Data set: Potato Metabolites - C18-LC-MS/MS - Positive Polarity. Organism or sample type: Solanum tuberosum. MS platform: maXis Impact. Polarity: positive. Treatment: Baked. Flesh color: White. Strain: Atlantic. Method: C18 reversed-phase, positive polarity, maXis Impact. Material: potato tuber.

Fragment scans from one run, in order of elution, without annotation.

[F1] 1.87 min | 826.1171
* 622.0280 100
* 188.0710 34
* 205.0967 17
* 623.0288 17
* 189.0722 5
* 624.0345 3
* 146.0582 3
* 539.9991 2
* 206.0993 2
* 203.0637 2

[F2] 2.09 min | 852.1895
* 231.1711 100
* 622.0267 68
* 229.1534 28
* 232.1724 22
* 623.0310 15
* 132.1011 9
* 116.0692 7
* 622.1606 5
* 540.0087 5
* 116.0969 5

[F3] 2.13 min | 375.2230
* 159.1129 100
* 187.1076 22
* 189.1232 16
* 169.0986 13
* 160.1154 11
* 84.0431 11
* 182.1344 9
* 183.1184 9
* 110.0721 9
* 111.0979 7

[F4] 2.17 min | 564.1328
* 112.0501 100
* 187.1439 24
* 136.0592 23
* 352.1160 19
* 277.0813 15
* 166.0536 14
* 215.1395 12
* 213.0868 10
* 97.0264 9
* 111.0457 9

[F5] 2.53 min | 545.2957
* 220.0985 100
* 291.1709 70
* 155.1178 58
* 163.0398 36
* 309.1795 29
* 156.1259 27
* 545.2964 27
* 292.1733 23
* 527.2893 17
* 221.0955 16

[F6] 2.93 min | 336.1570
* 136.0750 100
* 116.0714 32
* 119.0492 29
* 193.0942 26
* 137.0600 13
* 199.0897 10
* 129.1063 10
* 110.0708 10
* 111.0748 9
* 290.2274 9

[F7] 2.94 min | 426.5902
* 177.0557 100
* 145.0269 47
* 178.0564 27
* 129.1031 20
* 132.9573 19
* 189.1296 18
* 220.1263 14
* 95.0665 13
* 110.0725 12
* 89.0444 12

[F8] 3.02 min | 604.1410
* 152.0559 100
* 97.0276 17
* 153.0655 15
* 542.2659 8
* 201.1311 8
* 209.0158 8
* 111.0436 7
* 491.0484 7
* 326.1548 7
* 396.0640 7

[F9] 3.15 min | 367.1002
* 367.1003 100
* 203.1077 18
* 163.0399 14
* 104.0553 14
* 120.0798 14
* 121.1031 13
* 276.1551 13
* 97.0406 11
* 173.1275 10
* 352.0831 10

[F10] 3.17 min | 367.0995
* 367.0995 100
* 173.1232 12
* 220.1002 9
* 123.0804 9
* 165.0686 8
* 93.0705 8
* 129.0987 8
* 222.1250 7
* 301.0472 7
* 217.1301 7

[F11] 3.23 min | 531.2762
* 228.1346 100
* 205.0803 41
* 200.1395 35
* 211.1102 29
* 148.0589 25
* 117.1019 17
* 182.1272 16
* 229.1376 15
* 183.1130 13
* 210.1250 12

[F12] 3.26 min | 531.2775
* 228.1353 100
* 205.0818 43
* 117.1009 29
* 211.1077 27
* 194.0804 19
* 200.1402 19
* 183.1111 15
* 304.1533 14
* 187.0686 12
* 432.2024 11

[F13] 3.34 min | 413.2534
* 137.0784 100
* 136.0756 86
* 171.1476 60
* 91.0535 28
* 110.0733 26
* 250.1582 25
* 115.0874 25
* 407.7504 24
* 408.2637 24
* 129.1018 22

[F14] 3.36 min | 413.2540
* 136.0753 100
* 137.0804 36
* 171.1509 25
* 84.0793 24
* 112.0866 24
* 129.1020 23
* 115.0851 23
* 138.0885 23
* 175.1183 21
* 86.0991 20

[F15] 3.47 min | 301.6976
* 129.1015 100
* 84.0806 25
* 197.1646 13
* 230.1508 10
* 101.1092 10
* 194.1289 10
* 111.0914 9
* 196.1057 9
* 224.1766 9
* 130.1044 8

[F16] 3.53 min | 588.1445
* 136.0609 100
* 227.0639 27
* 181.1322 16
* 97.0285 14
* 308.1614 11
* 408.2251 10
* 127.0860 9
* 311.1666 7
* 309.1542 7
* 317.1176 7

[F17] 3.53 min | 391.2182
* 177.0549 100
* 145.0287 38
* 100.1119 23
* 178.0574 12
* 159.1125 6
* 146.0309 5
* 216.2428 5
* 117.0324 4
* 126.1266 4
* 120.0803 4

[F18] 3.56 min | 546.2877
* 159.1131 100
* 187.1091 89
* 200.1385 82
* 301.1504 61
* 228.1324 44
* 129.1038 35
* 256.1301 22
* 214.1183 22
* 183.1154 20
* 260.1970 18

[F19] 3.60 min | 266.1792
* 129.1018 100
* 84.0809 36
* 251.1760 14
* 224.1752 14
* 197.1644 11
* 86.0948 10
* 152.1423 10
* 85.0837 9
* 130.1060 8
* 200.1394 7

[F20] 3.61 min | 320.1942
* 110.0705 100
* 129.0993 31
* 93.0446 18
* 112.0883 16
* 83.0599 16
* 113.0754 15
* 155.0939 15
* 157.1104 13
* 136.0756 12
* 84.0437 12

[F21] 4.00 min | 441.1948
* 163.0395 100
* 220.0972 37
* 291.1708 20
* 145.0283 11
* 365.2557 10
* 164.0436 9
* 135.0430 9
* 129.1392 8
* 294.0615 7
* 292.1731 6

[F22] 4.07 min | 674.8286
* 136.0749 100
* 278.1123 40
* 233.0918 33
* 201.1215 31
* 175.1166 29
* 163.0401 28
* 371.2414 28
* 300.0843 23
* 205.1186 22
* 187.1069 20

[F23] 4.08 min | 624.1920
* 622.0289 100
* 540.0048 12
* 177.0547 8
* 477.9873 6
* 558.0140 5
* 475.9929 4
* 393.9693 3
* 455.9889 3
* 413.9760 3
* 331.9527 2

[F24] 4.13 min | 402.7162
* 159.1133 100
* 219.1340 33
* 173.1288 31
* 132.1017 20
* 187.1080 17
* 114.0908 11
* 201.1234 8
* 86.0967 6
* 160.1163 5
* 256.1276 4

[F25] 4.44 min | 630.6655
* 630.6660 100
* 129.1019 80
* 539.2540 69
* 486.2654 60
* 187.1453 59
* 136.0753 56
* 496.2681 52
* 243.1451 42
* 226.1164 40
* 201.1201 37

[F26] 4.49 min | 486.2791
* 222.1116 100
* 301.1131 84
* 129.1025 83
* 200.1030 70
* 183.0765 54
* 228.1334 45
* 236.1277 39
* 173.1260 38
* 187.0703 37
* 244.0912 37

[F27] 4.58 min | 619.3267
* 540.0053 100
* 446.7343 84
* 425.2148 51
* 447.2373 49
* 558.0172 47
* 346.7129 47
* 110.0707 43
* 470.2713 40
* 183.1490 39
* 477.9894 34

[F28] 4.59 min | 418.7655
* 169.1338 100
* 197.1277 53
* 129.1018 49
* 157.0969 41
* 226.1544 41
* 328.2223 39
* 185.0920 28
* 231.1699 13
* 353.2191 12
* 170.1359 11

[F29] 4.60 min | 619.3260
* 540.0046 100
* 477.9899 43
* 558.0161 36
* 413.9777 26
* 393.9698 22
* 475.9913 21
* 455.9880 21
* 331.9521 17
* 136.0757 16
* 415.9709 15

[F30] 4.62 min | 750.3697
* 401.2025 100
* 187.1443 94
* 215.1396 87
* 318.1111 82
* 750.3683 58
* 532.2421 58
* 631.3112 55
* 272.1616 52
* 187.0718 44
* 203.1218 37

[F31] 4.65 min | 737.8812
* 230.1141 100
* 737.8824 31
* 217.1334 18
* 213.0868 12
* 231.1167 11
* 245.1270 9
* 120.0795 7
* 199.1070 7
* 346.1755 7
* 171.1124 7

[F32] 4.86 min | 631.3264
* 129.0994 100
* 136.0746 77
* 120.0761 54
* 147.0766 47
* 276.1690 47
* 284.1151 39
* 130.0467 37
* 187.1054 37
* 183.1476 36
* 302.1282 34

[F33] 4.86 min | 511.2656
* 129.0995 100
* 120.0792 34
* 358.1633 32
* 207.1084 28
* 201.1187 27
* 147.0746 23
* 187.1050 22
* 130.0464 22
* 136.0732 22
* 341.1349 21

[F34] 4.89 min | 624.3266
* 622.0142 100
* 539.9940 13
* 477.9789 5
* 558.0024 4
* 393.9619 4
* 331.9478 3
* 136.0728 3
* 475.9848 2
* 413.9663 2
* 455.9760 2

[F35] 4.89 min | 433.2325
* 129.0980 100
* 120.0772 32
* 185.1586 30
* 173.1241 29
* 211.1396 22
* 84.0758 22
* 187.1024 21
* 226.1126 20
* 136.0739 20
* 86.0954 19

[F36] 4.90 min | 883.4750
* 883.4741 100
* 624.2888 22
* 511.2065 21
* 301.1101 17
* 187.0684 13
* 271.0561 9
* 260.1927 8
* 625.2891 8
* 397.1667 8
* 512.2089 7

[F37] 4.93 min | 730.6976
* 249.1226 100
* 186.0866 57
* 120.0792 47
* 277.1168 39
* 231.1114 39
* 129.0994 32
* 430.2773 32
* 297.1190 28
* 243.1338 27
* 242.1467 24

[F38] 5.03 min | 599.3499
* 187.1092 100
* 173.1298 52
* 287.1002 15
* 129.1028 11
* 188.1119 11
* 201.1246 9
* 86.0964 7
* 469.2047 6
* 585.2996 6
* 412.2942 6

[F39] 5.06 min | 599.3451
* 187.1076 100
* 173.1284 41
* 129.1016 30
* 136.0764 12
* 287.0972 12
* 188.1107 11
* 86.0970 9
* 120.0794 8
* 285.1568 8
* 412.2915 8

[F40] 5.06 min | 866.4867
* 866.4874 100
* 129.1022 8
* 120.0793 5
* 211.1371 4
* 736.3921 4
* 246.1486 4
* 200.1428 3
* 201.1225 3
* 147.0743 3
* 759.4025 3

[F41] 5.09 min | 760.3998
* 201.1231 100
* 136.0749 66
* 446.7327 48
* 183.1139 38
* 760.3953 32
* 448.2163 29
* 447.2385 25
* 229.1206 21
* 757.4236 20
* 169.0972 18

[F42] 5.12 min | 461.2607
* 129.1017 100
* 120.0797 69
* 136.0746 31
* 199.1064 29
* 187.1403 23
* 292.1639 17
* 86.0965 16
* 198.1213 14
* 219.1469 13
* 84.0826 13

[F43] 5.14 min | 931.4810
* 931.4793 100
* 616.3224 40
* 299.1314 18
* 212.1003 16
* 245.1244 15
* 217.1302 15
* 821.9174 14
* 219.1322 14
* 617.3252 12
* 120.0800 11

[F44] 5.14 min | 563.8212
* 173.1272 100
* 116.0688 58
* 129.1009 34
* 287.0958 24
* 86.0956 17
* 201.1213 16
* 174.1292 14
* 372.1836 14
* 230.0751 12
* 487.2064 12

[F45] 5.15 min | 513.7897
* 129.1009 100
* 136.0737 54
* 120.0801 48
* 191.1136 42
* 187.1044 27
* 183.1438 26
* 219.1077 26
* 173.1293 24
* 216.1346 24
* 147.0776 21

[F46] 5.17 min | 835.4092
* 277.1157 100
* 243.1309 77
* 835.4080 73
* 120.0786 59
* 390.1929 55
* 260.1595 49
* 249.1202 47
* 297.1128 45
* 129.1013 43
* 519.2416 35

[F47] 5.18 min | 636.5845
* 396.2239 100
* 396.7249 44
* 129.0999 26
* 300.1152 20
* 169.1310 16
* 397.2252 15
* 183.1471 14
* 323.0849 13
* 175.1170 12
* 136.0730 12

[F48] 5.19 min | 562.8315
* 185.1630 100
* 243.1440 54
* 326.1695 46
* 129.1004 39
* 357.1821 36
* 187.1054 34
* 226.1169 32
* 213.1582 30
* 325.1825 23
* 183.1475 22

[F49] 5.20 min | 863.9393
* 863.9379 100
* 129.1006 46
* 855.4264 33
* 855.9332 26
* 204.0820 24
* 570.2838 22
* 138.0545 21
* 457.2110 20
* 86.0957 18
* 147.1162 17

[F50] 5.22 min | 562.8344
* 185.1639 100
* 243.1440 48
* 187.1060 45
* 326.1691 40
* 226.1176 32
* 213.1582 31
* 357.1858 28
* 129.1012 27
* 86.0961 20
* 440.2121 18

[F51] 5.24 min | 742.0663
* 472.2859 100
* 473.2878 23
* 742.0638 18
* 300.1182 14
* 425.2370 11
* 197.1278 10
* 183.1478 9
* 169.1338 9
* 371.1547 9
* 704.3679 8

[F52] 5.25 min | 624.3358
* 622.0258 100
* 253.1173 59
* 166.0858 50
* 120.0799 27
* 326.1697 27
* 185.1640 26
* 570.3219 24
* 187.1070 21
* 129.1011 16
* 448.2457 14

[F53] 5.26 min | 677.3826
* 136.0743 100
* 129.1007 71
* 677.3847 65
* 215.1396 64
* 433.2064 62
* 169.0958 61
* 332.1565 57
* 141.1009 48
* 225.0968 46
* 415.1979 44

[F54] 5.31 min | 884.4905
* 884.4890 100
* 882.4734 87
* 453.1674 2
* 882.8010 2
* 881.4642 2
* 880.4552 1
* 110.0693 1
* 129.0996 1
* 552.8236 1
* 472.2752 1

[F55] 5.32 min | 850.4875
* 850.4875 100
* 328.1806 1

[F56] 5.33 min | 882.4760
* 882.4754 100
* 880.4548 4
* 879.4495 3
* 129.1011 3
* 866.4819 3
* 553.3254 2
* 878.4396 2
* 274.1027 2
* 552.8259 2
* 228.1347 1

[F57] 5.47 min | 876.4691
* 876.4706 100
* 120.0804 17
* 136.0757 12
* 183.1598 11
* 129.1005 11
* 874.4803 10
* 662.3875 9
* 868.7394 9
* 141.0989 9
* 344.1747 8

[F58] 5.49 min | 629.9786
* 173.1286 100
* 129.1022 59
* 120.0799 38
* 217.1328 34
* 201.1245 31
* 374.1709 24
* 218.1488 22
* 277.1176 18
* 226.1196 16
* 245.1262 14

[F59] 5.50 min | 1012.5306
* 1012.5268 100
* 556.3337 62
* 881.4338 55
* 326.1711 51
* 1010.4569 49
* 159.0956 41
* 782.3687 36
* 650.2927 33
* 895.4244 32
* 211.1412 31

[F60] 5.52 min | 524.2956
* 398.3409 100
* 399.3449 36
* 127.0385 5
* 145.0497 5
* 129.0540 5
* 400.3469 5
* 97.0288 5
* 85.0283 4
* 147.0646 3
* 129.1008 3
